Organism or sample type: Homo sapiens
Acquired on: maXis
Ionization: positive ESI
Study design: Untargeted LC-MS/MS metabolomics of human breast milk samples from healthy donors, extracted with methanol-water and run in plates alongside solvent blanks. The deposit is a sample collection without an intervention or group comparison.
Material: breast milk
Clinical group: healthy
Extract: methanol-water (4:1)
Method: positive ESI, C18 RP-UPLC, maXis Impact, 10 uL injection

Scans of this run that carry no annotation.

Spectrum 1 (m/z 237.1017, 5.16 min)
237.1002(100);220.0936(6);219.0908(27);201.0979(6);201.0764(4);183.0665(17);156.9512(4);143.0019(8);134.9969(4);116.9834(4);93.0690(4)

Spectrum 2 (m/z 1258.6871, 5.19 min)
697.3637(25);511.2923(27);473.2381(18);436.2524(31);340.1655(16);323.1716(32);309.1583(25);268.1692(17);257.1279(17);226.1180(100);211.1462(28);198.1199(17);197.1300(31);183.1508(45)

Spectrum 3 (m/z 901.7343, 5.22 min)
624.3729(18);354.1756(28);327.1652(21);323.1760(39);252.1093(17);227.1196(20);226.1532(18);226.1189(100);211.1447(38);203.1219(20);198.1231(26);183.1503(43);169.1326(33);110.0681(17)

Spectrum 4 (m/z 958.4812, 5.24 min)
862.4807(16);453.2452(19);436.2552(24);410.2382(20);354.1795(19);340.1620(21);323.1693(36);268.1636(20);226.1193(100);217.1328(17);211.1432(47);183.1480(52);169.0983(15);110.0725(18)

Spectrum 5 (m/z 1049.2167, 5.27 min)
480.3171(15);473.2387(13);436.2548(18);367.2340(17);354.1737(24);340.1625(13);327.1677(15);323.1723(19);268.1671(17);226.1511(15);226.1193(100);211.1437(31);183.1475(40);136.0770(15)

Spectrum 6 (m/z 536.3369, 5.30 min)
519.3318(6);518.3145(7);450.0690(6);446.2791(6);422.0881(5);370.9988(4);348.9352(5);337.2810(5);270.9205(6);263.9236(5);227.0322(5);185.0731(15);184.0748(100);104.1048(9)

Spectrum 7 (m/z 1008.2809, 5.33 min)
716.3577(19);677.3851(15);624.3652(24);453.2409(20);436.2546(24);340.1670(18);233.1286(17);227.1217(20);226.1497(21);226.1194(100);211.1441(37);198.1226(17);183.1481(32);169.1315(33)

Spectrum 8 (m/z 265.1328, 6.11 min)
265.1315(100);249.1240(3);248.1241(10);247.1208(76);229.1118(20);212.0990(3);211.0972(16);184.0341(2);130.9974(2)

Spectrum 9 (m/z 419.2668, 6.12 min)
283.1438(12);266.1351(9);265.1313(100);248.1233(5);247.1203(54);229.1115(15);211.1007(6)

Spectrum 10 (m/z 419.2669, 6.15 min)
419.2694(3);283.1475(10);266.1362(8);265.1335(100);248.1213(6);247.1214(55);239.8922(3);229.1107(23);211.0993(11)

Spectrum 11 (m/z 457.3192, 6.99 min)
311.1735(5);294.1660(8);293.1645(41);277.1837(4);276.1565(16);275.1528(100);258.1437(4);257.1432(15);239.1315(15)

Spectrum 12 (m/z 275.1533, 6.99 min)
275.1538(100);258.1443(3);257.1448(27);255.1484(2);239.1309(23);216.1301(3);214.1240(2);199.0457(2);190.9673(3);161.0113(2);149.0109(2);146.9955(3);128.9871(2);125.0586(2)

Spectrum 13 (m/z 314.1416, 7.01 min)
311.1805(6);293.1660(61);275.1521(100);269.0978(7);258.1388(6);257.1416(38);239.1333(13);206.1036(5);172.9896(6);162.1118(6);161.0683(6);161.0258(8);151.0072(8);146.9957(6)

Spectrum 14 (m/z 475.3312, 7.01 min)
457.3309(4);439.3095(4);337.2704(5);311.1771(7);295.1637(6);294.1614(12);293.1628(47);278.1515(4);277.1568(5);276.1570(20);275.1516(100);258.1653(4);257.1416(10);239.1306(4)

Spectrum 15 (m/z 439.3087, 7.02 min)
385.8131(5);311.1737(13);294.1707(8);293.1627(40);279.2076(5);276.1626(8);275.1519(100);266.2880(7);257.1400(18);254.9751(4);253.0311(5);239.1330(10);214.9954(4);203.0571(5)

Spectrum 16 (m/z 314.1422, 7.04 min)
311.1726(6);309.1350(6);293.1650(39);279.1449(7);276.1545(9);275.1528(100);270.1859(6);257.1443(23);248.9953(6);239.1309(10);154.9985(6);153.0539(6);149.0589(7);91.0557(6)

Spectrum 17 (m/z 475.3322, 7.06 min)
457.3233(7);375.1369(5);359.2395(5);350.7238(4);294.1632(4);293.1631(57);276.1552(13);275.1521(100);257.1405(21);239.1322(15);215.0191(4);163.0073(4);139.0353(4);116.9908(4)

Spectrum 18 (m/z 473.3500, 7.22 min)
377.2285(19);359.2080(28);322.7304(17);322.2245(40);304.1875(13);303.1851(80);285.1734(27);267.1610(18);224.0480(11);223.0502(100);217.1259(47);167.0210(29);149.0129(11);112.0293(26)

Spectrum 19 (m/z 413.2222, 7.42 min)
339.2892(7);337.2033(21);330.2095(9);329.2020(61);321.1616(7);319.2204(7);319.1948(7);313.1822(12);312.1909(12);311.1874(100);294.1799(14);293.1798(31);233.0795(9);178.0174(6)

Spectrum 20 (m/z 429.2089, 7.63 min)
356.2352(4);355.2141(17);338.2052(16);337.2054(100);336.1639(4);322.2213(4);320.1927(11);319.1949(21);232.9373(4);205.0430(5);195.0333(4);164.9512(5);152.0024(5);98.9766(4)

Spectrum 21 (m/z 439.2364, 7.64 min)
375.2395(4);356.2214(4);355.2144(16);338.2102(16);337.2061(100);321.2230(4);320.2009(5);319.1961(19);191.0225(3)

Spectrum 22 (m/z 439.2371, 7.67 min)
437.0530(5);401.2600(5);355.2133(24);341.1724(5);338.2094(8);337.2063(100);335.1936(10);320.1960(17);319.1935(30);318.1791(6);282.2774(5);247.0807(5);216.1882(5);209.0190(5)

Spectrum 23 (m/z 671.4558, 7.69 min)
393.2303(5);377.2541(3);355.2127(12);353.1985(4);338.2104(9);337.2053(45);336.1975(12);335.1895(100);319.1961(18);318.1803(9);317.2474(3);317.1797(60);189.0037(3);184.0751(7)

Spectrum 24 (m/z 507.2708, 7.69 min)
507.2737(100);470.1451(4);378.2677(4);377.2639(11);359.1934(3);336.1645(3);335.1659(3);317.2219(4);307.1941(3);255.1288(4);211.1028(4);200.0415(4);175.0943(3);149.0220(4)

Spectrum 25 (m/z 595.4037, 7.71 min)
336.1939(18);335.1897(100);318.1836(14);317.1807(86);313.2753(4)

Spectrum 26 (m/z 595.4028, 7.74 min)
337.1967(5);336.1971(17);335.1899(100);318.1824(19);317.1782(70);313.2733(3);301.2025(3)

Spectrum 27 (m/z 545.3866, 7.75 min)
364.2813(3);358.1996(6);353.1945(7);336.1920(17);335.1890(100);319.1826(8);318.1807(8);317.1794(68);275.1222(3);251.0367(3);80.0609(3)

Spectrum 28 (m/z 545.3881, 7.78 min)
545.3815(6);337.2238(5);337.1907(5);336.1931(19);335.1909(100);319.1869(6);318.1825(16);317.1790(72);313.2382(5);252.0099(4);229.1546(4);198.9698(4);187.0621(4);184.0739(6)

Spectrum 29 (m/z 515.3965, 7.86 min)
405.2548(41);387.2427(45);350.7567(27);350.2574(51);331.2130(62);313.2736(13);313.2039(13);295.1979(13);231.1417(76);223.0493(100);167.0232(28);149.0102(21);121.0315(20);112.0279(63)

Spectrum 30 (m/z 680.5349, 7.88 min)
354.2702(8);353.2670(100);350.7596(11);350.2581(26);231.1434(20);223.0493(6);112.0281(6)

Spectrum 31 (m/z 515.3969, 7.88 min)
405.2526(20);387.2423(41);350.2576(40);349.2237(11);331.2175(71);313.2097(17);295.1949(26);232.1396(11);231.1439(77);223.0505(100);167.0218(27);149.0132(30);131.0014(16);112.0290(50)

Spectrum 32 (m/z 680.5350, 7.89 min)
387.2419(3);354.2700(8);353.2672(100);351.2598(3);350.7595(9);350.2585(21);231.1427(17);223.0495(5);112.0283(4)

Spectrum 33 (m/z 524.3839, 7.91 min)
461.2370(24);423.2291(26);407.2093(35);405.2169(69);403.2181(42);367.1968(19);347.1852(24);313.2757(28);241.0230(100);239.2353(23);239.0201(20);210.9895(19);209.0915(20);208.9950(30)

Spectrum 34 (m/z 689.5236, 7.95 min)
479.2514(55);461.2435(52);407.2112(31);405.2158(68);403.2152(59);387.2075(37);359.2467(60);355.2705(30);313.2756(77);243.0165(32);241.1273(40);241.0231(100);239.2379(73);184.0738(90)

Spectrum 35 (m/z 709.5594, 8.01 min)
381.2884(3);380.2853(24);379.2834(100);363.7680(4);363.2650(5);354.2692(16);353.2670(95);231.1442(4);184.0747(5)

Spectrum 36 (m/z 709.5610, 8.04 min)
380.2863(25);379.2831(93);354.2679(24);353.2677(100);184.0741(10)

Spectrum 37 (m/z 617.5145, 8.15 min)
617.5146(100);540.0143(24);475.9883(10);353.1712(22);337.2099(13);337.1677(28);337.1053(10);335.1677(65);334.1695(13);225.0404(14);191.0030(11);185.0086(13);184.0766(15);173.0275(12)

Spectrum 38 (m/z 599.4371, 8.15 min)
355.2132(19);339.2059(4);338.2097(21);337.2060(100);321.2253(4);320.1984(8);319.1967(30)

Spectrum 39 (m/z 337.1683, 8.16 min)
320.2076(30);319.1964(72);201.0115(30);189.0058(100);187.0049(33);174.9895(83);170.9957(70);165.0114(31);157.0155(28);155.0128(50);149.0093(31);142.9839(37);140.9863(36);132.9956(32)

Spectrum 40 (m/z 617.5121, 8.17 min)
617.5129(100);509.2722(7);455.9923(8);353.1773(6);352.1832(7);339.1595(10);338.1703(9);337.1699(27);336.1705(19);335.1678(26);334.1738(14);313.2728(11);305.2417(8);209.1098(6)

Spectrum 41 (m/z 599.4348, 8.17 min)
355.2148(20);339.2123(4);338.2104(13);337.2056(100);320.2013(4);319.1940(23)

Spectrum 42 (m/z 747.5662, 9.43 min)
606.5532(8);605.5483(29);604.5389(51);603.5338(100);602.5252(6);390.2812(5);387.2918(8);361.2755(20);306.2810(6);265.2531(5);264.2383(3);184.0747(19);123.1168(4);95.0866(4)

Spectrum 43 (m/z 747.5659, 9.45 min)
606.5520(8);605.5471(30);604.5383(67);603.5335(100);602.5204(8);390.2781(4);387.2887(6);361.2751(13);341.3100(5);306.2799(6);267.2652(5);265.2541(4);263.2358(5);184.0742(18)

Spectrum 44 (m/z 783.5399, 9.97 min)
766.4924(8);649.4075(7);534.3255(6);533.3198(10);469.0259(6);453.3123(9);361.0458(6);360.0402(6);316.2108(7);283.0465(5);233.1772(10);184.0753(100);117.0920(9);87.0452(24)

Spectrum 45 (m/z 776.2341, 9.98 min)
429.0897(22);373.0836(19);372.1033(26);371.0999(41);359.0291(45);357.0715(18);356.0714(29);355.0731(100);300.0624(17);299.0642(79);285.0086(25);225.0459(33);223.0627(36);167.0555(21)

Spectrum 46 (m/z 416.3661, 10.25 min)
416.3664(33);205.1250(5);192.1150(5);191.1059(30);177.0912(11);152.0823(21);151.0760(100);150.0675(29);149.0969(3);138.0685(4)

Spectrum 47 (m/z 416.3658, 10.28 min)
416.3663(18);205.1209(3);192.1114(5);191.1066(25);177.0905(9);152.0821(16);151.0760(100);150.0686(19);123.0788(7);122.0712(5)

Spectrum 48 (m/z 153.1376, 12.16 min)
153.1383(100);151.0894(4);137.0950(3);136.0975(13);134.0775(5);125.1048(16);121.0830(7);111.0944(9);110.0839(4);108.0783(5);96.0791(10);93.0460(4);80.0505(6)
